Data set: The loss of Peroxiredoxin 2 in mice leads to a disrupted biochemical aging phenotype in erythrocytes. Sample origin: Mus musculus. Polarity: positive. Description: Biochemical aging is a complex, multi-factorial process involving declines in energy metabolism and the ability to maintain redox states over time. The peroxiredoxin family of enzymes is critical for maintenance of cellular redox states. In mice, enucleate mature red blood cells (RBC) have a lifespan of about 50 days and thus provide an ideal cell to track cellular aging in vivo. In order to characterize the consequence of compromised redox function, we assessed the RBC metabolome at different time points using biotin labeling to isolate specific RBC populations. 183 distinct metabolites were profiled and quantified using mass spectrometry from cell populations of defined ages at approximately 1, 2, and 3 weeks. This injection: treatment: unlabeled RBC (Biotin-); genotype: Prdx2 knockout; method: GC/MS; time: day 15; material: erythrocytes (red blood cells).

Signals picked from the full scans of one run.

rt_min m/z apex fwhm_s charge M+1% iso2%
9.04 281.1 9.9e4 3 - - -
9.05 205.8 7.4e4 2 - - -
9.05 193.1 6.5e4 2 - - -
9.07 129.2 6.6e4 1 - - -
9.08 148.1 7.3e4 3 - - -
9.09 299.1 1.5e5 1 1 21 25
9.09 72.1 6.2e4 3 - - -
9.09 72.7 2.3e5 4 - - -
9.10 74.2 7.6e4 1 - - -
9.11 281.2 8.7e4 2 - - -
9.12 205.7 6.3e4 2 - - -
9.14 206.4 7.7e4 3 - - -
9.15 146.8 1.6e5 2 - - -
9.15 96.0 8.9e4 3 - - -
9.15 191.1 8.7e4 1 - - -
9.16 116.1 2.4e5 1 - - -
9.16 231.3 1.6e5 1 1 12 -
9.16 132.1 1.2e5 1 - - -
9.16 133.0 6.9e4 6 - - -
9.16 131.0 6.8e4 3 - - -
9.17 147.9 8.5e4 1 - - -
9.17 74.0 6.8e4 2 - - -
9.18 72.2 8.0e4 2 - - -
9.19 74.6 1.1e5 1 - - -
9.19 191.1 9.0e4 2 - - -
9.19 205.3 7.2e4 2 - - -
9.21 96.0 7.3e4 1 - - -
9.22 299.3 6.2e4 1 - - -
9.23 281.2 1.1e5 2 - - -
9.23 341.0 6.3e4 2 1 31 -
9.27 96.3 8.0e4 2 - - -
9.29 76.4 7.4e4 1 - - -
9.29 55.1 2.0e5 1 - - -
9.29 78.1 1.7e5 1 - - -
9.29 79.1 1.1e5 1 - - -
9.29 89.4 1.0e5 1 - - -
9.29 119.2 9.4e4 2 - - -
9.29 103.1 8.9e4 2 - - -
9.29 217.2 8.2e4 2 - - -
9.30 57.1 2.6e5 1 - - -
9.30 103.9 2.2e5 1 - - -
9.30 65.1 2.1e5 1 - - -
9.30 77.2 1.8e5 2 - - -
9.30 71.1 1.4e5 2 - - -
9.30 56.1 8.9e4 1 - - -
9.30 116.9 8.3e4 2 - - -
9.30 118.3 6.7e4 1 - - -
9.30 134.1 6.4e4 1 - - -
9.30 114.9 6.2e4 2 - - -
9.30 69.0 9.4e4 3 - - -
9.31 206.6 1.7e5 2 - - -
9.34 281.1 1.6e5 2 - - -
9.34 222.0 1.1e5 2 - - -
9.34 295.3 8.4e4 1 1 29 -
9.34 205.2 1.6e5 1 - - -
9.34 291.1 1.2e5 1 - - -
9.34 163.1 7.6e4 2 - - -
9.35 145.1 2.1e5 1 - - -
9.35 203.2 2.1e5 2 1 23 -
9.35 189.1 1.8e5 1 - - -
9.35 133.1 1.7e5 1 - - -
9.35 165.2 1.7e5 1 1 16 8
9.35 129.1 1.4e5 1 - - -
9.35 275.4 1.3e5 1 - - -
9.35 191.1 1.2e5 1 - - -
9.35 146.3 1.1e5 2 - - -
9.35 105.3 1.1e5 2 - - -
9.35 55.1 1.1e5 2 - - -
9.35 128.1 9.7e4 1 - - -
9.35 119.2 9.5e4 1 - - -
9.35 274.7 8.6e4 1 - - -
9.35 141.2 8.2e4 1 - - -
9.35 59.0 8.0e4 2 - - -
9.35 177.2 7.0e4 1 - - -
9.35 120.9 6.8e4 1 - - -
9.35 179.0 6.8e4 1 - - -
9.35 142.2 6.8e4 2 - - -
9.35 190.2 6.5e4 1 - - -
9.35 117.1 6.5e4 1 - - -
9.35 280.1 6.4e4 1 - - -
9.35 261.1 2.4e5 1 1 14 -
9.35 276.2 2.0e5 2 - - -
9.35 131.1 1.7e5 1 - - -
9.35 161.1 1.2e5 2 - - -
9.35 91.1 1.2e5 2 - - -
9.35 115.1 1.1e5 2 - - -
9.35 149.2 9.7e4 1 - - -
9.35 71.3 9.4e4 2 - - -
9.35 290.6 8.5e4 1 - - -
9.35 76.0 8.3e4 1 - - -
9.35 193.2 7.9e4 2 - - -
9.35 127.2 7.4e4 1 - - -
9.35 79.1 7.2e4 2 - - -
9.35 219.2 7.0e4 1 - - -
9.35 273.0 6.8e4 2 - - -
9.35 129.9 6.5e4 1 - - -
9.36 206.7 2.3e5 1 - - -
9.37 96.0 8.7e4 1 - - -
9.39 148.3 8.2e4 2 - - -
9.41 281.1 8.1e4 2 - - -
